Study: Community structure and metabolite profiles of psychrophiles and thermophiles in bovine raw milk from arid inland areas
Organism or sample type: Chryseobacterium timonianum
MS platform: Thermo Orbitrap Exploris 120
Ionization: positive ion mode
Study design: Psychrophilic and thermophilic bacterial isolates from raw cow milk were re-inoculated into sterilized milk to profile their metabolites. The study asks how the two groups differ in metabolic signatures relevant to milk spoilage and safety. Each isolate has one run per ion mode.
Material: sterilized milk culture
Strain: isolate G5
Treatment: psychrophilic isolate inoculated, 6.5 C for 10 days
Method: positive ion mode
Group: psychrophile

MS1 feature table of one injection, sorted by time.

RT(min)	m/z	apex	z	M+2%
6.38	254.2484	1.1e5	-	-
6.38	399.3608	1.1e5	-	-
6.38	762.2200	9.3e4	-	-
6.38	703.5753	9.2e4	-	-
6.38	623.3046	8.8e4	-	-
6.38	231.1244	7.6e4	-	-
6.38	556.4435	6.9e4	-	-
6.38	202.1806	4.9e4	-	-
6.39	338.3772	2.5e5	-	-
6.39	237.6611	2.0e5	-	-
6.39	192.0845	1.4e5	-	-
6.39	946.7798	1.2e5	1	-
6.39	512.4166	9.4e4	-	-
6.39	104.1071	8.5e4	-	-
6.39	949.5695	8.2e4	-	-
6.39	658.5109	7.8e4	-	-
6.39	184.1700	6.4e4	-	-
6.39	540.4483	6.2e4	-	-
6.39	241.1778	2.6e5	-	-
6.39	397.3452	2.5e5	-	-
6.39	322.3188	2.4e5	-	-
6.39	337.2360	2.2e5	-	-
6.39	219.1958	1.8e5	-	-
6.39	708.4710	7.9e4	-	-
6.39	654.6065	7.8e4	-	-
6.39	644.4946	6.3e4	-	-
6.39	199.1697	6.1e4	-	-
6.39	226.9518	5.8e4	-	-
6.39	296.2950	5.4e4	-	-
6.40	340.3935	2.2e5	1	-
6.40	279.2322	2.0e5	-	-
6.40	219.1382	1.0e5	-	-
6.40	614.1825	9.4e4	-	-
6.40	223.1695	9.4e4	-	-
6.40	740.5228	9.1e4	-	-
6.40	251.1646	3.4e5	-	-
6.40	677.5241	1.1e5	-	-
6.40	556.4207	9.6e4	-	-
6.40	771.5163	9.6e4	-	-
6.40	468.3901	8.7e4	-	-
6.40	240.2326	8.7e4	-	-
6.40	145.9857	8.5e4	-	-
6.40	757.5576	7.7e4	-	-
6.41	341.3515	2.6e5	-	-
6.41	772.5860	9.8e4	-	-
6.41	352.2850	9.7e4	-	-
6.41	177.1275	9.5e4	-	-
6.41	769.5540	7.7e4	-	-
6.41	137.1075	7.6e4	-	-
6.41	718.4485	7.4e4	-	-
6.41	356.3897	2.0e5	-	-
6.41	385.1798	7.3e4	-	-
6.41	424.3638	7.2e4	-	-
6.41	207.1383	7.1e4	-	-
6.42	378.3240	3.4e5	-	-
6.42	409.2019	1.3e5	-	-
6.42	268.2642	9.8e4	-	-
6.42	332.2595	2.6e5	-	-
6.42	812.6149	1.2e5	-	-
6.42	673.5198	6.7e4	-	-
6.43	427.2521	2.6e5	1	-
6.43	224.9891	1.3e5	-	-
6.43	438.2672	1.2e5	-	-
6.43	487.0925	1.1e5	-	-
6.43	383.2044	8.5e4	-	-
6.43	651.1463	6.3e4	-	-
6.43	427.3580	1.9e5	-	-
6.43	238.2171	1.4e5	-	-
6.43	223.2060	9.3e4	-	-
6.43	565.6480	7.8e4	-	-
6.43	317.2108	7.7e4	-	-
6.43	209.1540	6.5e4	-	-
6.44	468.3850	3.0e5	-	-
6.44	177.0550	2.8e5	-	-
6.44	649.4112	1.6e5	1	-
6.44	960.7959	1.2e5	-	-
6.44	338.3003	1.2e5	-	-
6.44	742.5826	1.0e5	-	-
6.44	226.2170	8.6e4	-	-
6.44	429.3188	7.6e4	-	-
6.44	785.5888	7.3e4	-	-
6.44	791.6340	7.1e4	-	-
6.44	267.1724	3.1e5	-	-
6.44	393.2410	1.5e5	-	-
6.44	409.3473	1.3e5	-	-
6.44	289.1545	1.1e5	-	-
6.44	230.2483	9.4e4	-	-
6.44	238.1627	7.4e4	-	-
6.44	631.4012	7.2e4	-	-
6.44	284.2594	5.3e4	-	-
6.45	363.3742	2.4e5	-	-
6.45	468.3127	8.0e4	-	-
6.45	330.0985	2.2e5	-	-
6.45	667.5111	1.2e5	-	-
6.45	364.2045	7.9e4	-	-
6.45	780.5511	7.4e4	-	-
6.45	915.5645	7.1e4	-	-
6.45	129.0661	5.9e4	-	-
6.46	303.2326	2.8e5	-	-
6.46	222.0985	1.1e5	-	-
